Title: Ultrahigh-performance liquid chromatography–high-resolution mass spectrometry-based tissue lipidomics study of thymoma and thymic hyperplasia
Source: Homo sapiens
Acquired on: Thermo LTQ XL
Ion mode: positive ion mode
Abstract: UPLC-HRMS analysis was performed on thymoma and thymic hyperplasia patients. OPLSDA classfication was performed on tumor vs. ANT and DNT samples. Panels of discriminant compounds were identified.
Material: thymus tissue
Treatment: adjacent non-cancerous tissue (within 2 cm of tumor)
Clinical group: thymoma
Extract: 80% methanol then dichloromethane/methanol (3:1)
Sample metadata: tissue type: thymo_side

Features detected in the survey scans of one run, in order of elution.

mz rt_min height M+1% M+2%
738.732 16.44 3.4e3 - -
217.942 16.44 3.1e3 - -
875.707 16.46 4.2e4 49 21
952.830 16.46 1.4e4 - -
954.846 16.46 4.9e3 - -
217.691 16.46 4.9e3 - -
938.814 16.46 4.6e3 56 -
198.698 16.46 4.2e3 - -
241.459 16.46 3.3e3 - -
174.127 16.46 3.1e3 - -
974.813 16.47 2.2e4 72 -
891.681 16.47 1.5e4 64 22
102.309 16.47 7.6e3 - -
914.776 16.47 4.2e3 - -
176.107 16.47 4.1e3 - -
352.247 16.47 3.9e3 - -
940.794 16.47 3.6e3 - -
888.762 16.47 3.3e3 - -
754.690 16.49 4.5e4 - -
896.687 16.49 4.6e3 - -
756.697 16.49 4.5e3 - -
728.656 16.49 3.8e3 - -
1000.829 16.49 3.4e3 - -
389.395 16.49 3.3e3 - -
614.621 16.50 4.5e3 - -
109.075 16.50 3.2e3 - -
804.778 16.52 1.7e4 51 -
849.836 16.52 9.6e3 67 -
776.747 16.52 5.7e3 - -
588.606 16.52 3.7e3 - -
802.763 16.52 3.6e3 - -
823.821 16.52 3.4e3 - -
660.637 16.52 3.1e3 - -
811.676 16.54 4.9e3 - -
785.661 16.54 3.7e3 - -
236.112 16.54 3.7e3 - -
886.783 16.55 7.1e4 50 11
912.798 16.55 3.0e4 61 18
708.720 16.55 4.8e3 - -
812.679 16.55 4.2e3 - -
